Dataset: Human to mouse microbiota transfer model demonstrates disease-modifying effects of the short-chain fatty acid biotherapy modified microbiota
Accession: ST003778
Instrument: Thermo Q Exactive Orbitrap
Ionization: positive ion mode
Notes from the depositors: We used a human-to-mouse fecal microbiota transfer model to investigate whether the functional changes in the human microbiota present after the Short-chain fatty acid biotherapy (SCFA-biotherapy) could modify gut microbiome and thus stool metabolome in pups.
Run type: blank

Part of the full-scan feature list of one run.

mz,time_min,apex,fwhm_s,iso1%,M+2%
701.4942,12.44,9.7e5,125,-,-
476.3296,12.44,9.4e5,111,-,-
318.9005,12.49,5.5e6,91,-,-
526.8844,12.49,2.4e6,88,-,-
464.8835,12.49,1.7e6,85,-,-
548.8665,12.49,1.4e6,92,-,-
424.8650,12.50,8.6e5,82,-,-
610.8661,12.50,7.8e5,85,-,-
340.8822,12.52,4.0e6,84,-,-
212.9364,12.52,2.2e6,100,-,-
130.9580,12.52,8.3e5,104,-,-
358.8933,12.52,5.1e5,66,-,-
252.9287,12.55,2.6e6,95,-,-
632.8484,12.55,1.1e6,98,13,-
352.2539,12.55,8.4e5,103,-,-
296.9186,12.58,5.3e6,93,-,-
380.9009,12.58,2.9e6,91,-,-
380.8751,12.58,1.9e6,87,-,-
106.9717,12.58,1.4e6,117,-,-
128.9638,12.58,1.1e6,17,-,-
716.8306,12.58,9.6e5,98,-,-
212.0335,12.60,5.5e5,103,-,-
102.1279,12.60,5.0e5,92,-,-
120.9726,12.60,4.8e5,102,-,-
128.9537,12.61,1.1e8,106,-,-
168.9465,12.61,1.9e7,101,-,-
234.9183,12.61,1.6e7,96,3,-
208.9391,12.61,8.2e5,80,-,-
694.8486,12.61,7.1e5,94,-,-
186.9447,12.61,6.2e5,116,-,-
122.0938,12.63,9.7e5,9,-,-
122.0772,12.63,6.2e5,11,-,-
884.7956,12.63,5.8e5,93,-,-
122.0732,12.63,5.1e5,14,-,-
362.7432,12.64,6.0e5,75,-,-
351.7525,12.66,3.0e6,125,-,-
121.0876,12.66,1.1e6,15,-,-
116.0709,12.66,7.8e5,23,-,-
128.9665,12.66,6.6e5,8,-,-
144.0665,12.66,6.0e5,16,-,-
122.0846,12.67,9.7e7,14,-,-
202.9222,12.67,1.2e6,207,-,-
124.0890,12.67,4.8e5,13,-,-
475.3262,12.69,3.1e6,125,-,-
121.0813,12.69,2.4e6,14,-,-
446.8463,12.71,1.2e6,92,-,-
362.2419,12.72,1.3e6,79,15,-
128.9727,12.72,7.0e5,14,-,-
122.1020,12.72,5.4e5,9,-,-
161.1079,12.74,8.3e5,81,-,-
128.9617,12.74,7.1e5,40,-,-
268.8936,12.77,8.7e5,192,-,-
167.1040,12.78,8.7e5,14,-,-
256.0595,12.80,4.7e5,108,-,-
162.9295,12.81,1.4e6,217,-,-
128.9365,12.81,8.1e5,7,-,-
88.0758,12.87,6.3e5,21,-,-
305.2290,12.92,5.8e5,20,-,-
128.9727,12.95,6.5e5,11,-,-
208.1814,12.97,3.4e6,106,13,-
144.0811,12.97,2.7e6,85,12,-
128.9674,12.97,9.0e5,10,-,-
128.9404,12.97,7.3e5,22,-,-
128.0822,12.98,6.6e5,90,-,-
192.1090,13.05,3.8e6,19,-,-
128.9458,13.05,7.8e5,19,-,-
174.0861,13.06,5.4e5,22,-,-
173.1040,13.11,6.5e5,172,-,-
172.0675,13.20,4.4e6,20,-,-
290.2097,13.20,1.2e6,21,-,-
96.9574,13.28,5.2e5,193,-,-
172.1198,13.31,4.2e6,78,-,-
217.0688,13.61,6.4e5,16,-,-
145.1088,13.62,5.2e6,68,-,-
130.0978,13.94,1.3e7,82,6,-
290.2097,13.94,1.2e6,18,-,-
112.0871,13.95,2.0e6,122,-,-
258.1091,14.13,6.4e5,115,-,-
146.0815,14.40,1.4e6,328,-,-
94.0621,14.50,6.7e5,4,-,-
107.0656,14.51,8.6e5,17,-,-
125.0763,14.53,8.1e6,17,-,-
156.0772,14.61,6.0e5,113,-,-
165.0885,14.64,1.4e7,19,-,-
118.0795,14.66,1.2e6,18,-,-
174.1355,14.66,9.9e5,59,-,-
303.0685,14.66,8.1e5,37,-,-
164.0918,14.66,5.5e5,24,17,-
132.0771,14.66,5.1e5,15,-,-
97.9915,14.77,2.1e6,85,-,-
94.0622,14.82,1.0e7,15,-,-
224.1145,14.82,6.1e5,102,-,-
285.1238,14.83,1.1e6,178,-,-
255.1344,14.85,2.6e6,489,-,-
154.0747,14.88,7.7e6,16,-,-
162.0766,14.90,9.1e5,275,-,-
184.9206,14.96,5.2e5,54,-,-
154.0876,15.06,3.9e7,15,0,1
136.0640,15.06,1.5e7,16,-,-
135.0607,15.06,1.1e6,13,-,-
153.0907,15.06,9.9e5,15,-,-
89.0549,15.06,7.5e5,12,-,-
152.0811,15.06,5.5e5,13,-,-
153.0843,15.07,2.4e6,15,-,-
192.0438,15.07,6.8e5,14,-,-
154.1005,15.09,2.1e6,14,-,-
218.8959,15.11,5.4e5,59,-,-
144.9278,15.12,2.7e6,78,-,-
139.0556,15.27,1.8e6,16,-,-
130.1593,15.28,2.4e6,53,-,-
94.9297,15.31,8.5e5,10,-,-
199.1196,15.38,1.0e6,189,-,-
94.9297,15.38,9.8e5,4,-,-
139.0686,15.39,2.8e6,13,-,-
177.0247,15.39,5.3e5,14,-,-
122.0814,15.41,1.5e6,18,5,-
200.8946,15.65,6.3e5,86,-,-
282.8401,15.68,5.2e5,85,-,-
204.0985,15.71,1.3e6,128,11,-
110.0572,15.95,1.2e6,14,-,-
288.0937,16.02,6.3e6,118,12,-
246.6292,16.05,4.7e5,106,-,-
491.2477,16.10,1.3e6,121,-,-
236.1762,16.18,1.5e6,486,15,-
188.1763,16.20,2.1e6,381,-,-
246.1275,16.23,1.8e6,114,-,-
290.0887,16.24,4.8e5,111,-,-
234.8689,16.26,5.6e5,154,-,-
162.8999,16.38,1.5e6,85,-,-
326.0496,16.38,1.1e6,66,-,-
160.9018,16.43,9.7e6,91,-,-
216.8684,16.46,1.9e6,68,-,-
177.8793,16.46,4.8e5,48,-,-
94.9298,16.49,1.7e7,61,-,-
96.9279,16.49,2.8e6,61,-,-
234.8406,16.49,7.8e5,48,-,-
360.8146,16.49,6.6e5,63,-,-
243.9812,16.51,8.9e5,83,-,-
180.8720,16.52,6.0e5,52,-,-
247.1420,16.52,5.0e5,96,-,-
491.3005,16.55,1.2e6,64,-,-
252.0484,16.55,9.8e5,105,-,-
414.7423,16.55,5.4e5,45,-,-
176.8758,16.57,3.7e7,52,-,-
359.7396,16.57,1.1e6,73,-,-
316.7860,16.57,9.0e5,41,-,-
438.7889,16.57,8.0e5,43,-,-
638.7022,16.58,6.3e5,46,-,-
250.0515,16.60,8.8e6,119,9,-
232.8423,16.60,2.8e6,47,-,-
314.7879,16.60,2.1e6,45,-,-
138.9197,16.60,1.4e6,57,-,-
476.7449,16.60,7.1e5,45,-,-
298.8139,16.61,1.6e6,68,-,-
338.8326,16.61,1.3e6,47,-,-
250.8438,16.61,1.0e6,65,-,-
276.8321,16.63,2.6e6,49,-,-
376.7885,16.63,1.7e6,46,-,-
278.8302,16.63,8.6e5,45,-,-
178.8739,16.64,7.9e6,54,2,-
359.2380,16.64,2.9e6,72,-,-
194.8776,16.64,1.8e6,77,4,-
717.4682,16.64,6.5e5,58,-,-
265.1318,16.64,6.4e5,66,14,-
411.1897,16.66,6.4e5,71,-,-
378.7865,16.68,7.1e5,44,-,-
340.8295,16.68,5.1e5,44,-,-
260.8581,16.71,7.0e5,62,-,-
332.7895,16.71,5.2e5,63,-,-
360.2390,16.71,5.1e5,51,-,-
198.9235,16.72,6.1e5,81,-,-
153.9582,16.94,4.9e5,104,-,-
112.9314,16.96,7.5e5,110,-,-
232.1523,17.02,7.0e5,67,-,-
102.1279,17.17,6.7e5,41,-,-
160.0762,17.36,1.7e6,109,-,-
177.1027,17.41,8.2e5,101,14,-
97.9915,17.44,2.4e6,152,-,-
178.9036,17.65,6.1e5,67,-,-
218.8960,17.85,6.6e5,48,-,-
116.0821,18.02,9.0e6,58,5,-
128.9538,18.14,2.1e6,58,-,-
202.9224,18.19,8.6e5,47,-,-
268.8935,18.19,5.1e5,45,-,-
97.9915,18.38,3.0e6,56,-,-
106.0865,18.74,1.3e6,36,6,-
142.9389,18.83,1.1e6,46,-,-
218.9752,18.87,5.6e5,40,-,-
262.8885,18.88,5.8e5,29,-,-
164.9210,18.90,9.1e5,80,-,-
97.9915,18.95,2.9e6,61,-,-
140.0934,19.45,6.0e5,64,-,-
300.2049,19.54,4.9e5,218,-,-
202.9223,19.67,9.5e5,304,-,-
254.1867,19.90,5.8e5,352,-,-
351.2508,20.11,1.3e6,249,-,-
351.7522,20.19,5.9e5,150,-,-
271.0929,20.20,1.1e6,486,-,-
89.0711,20.20,6.5e5,36,-,-
151.6260,20.38,6.7e5,32,-,-
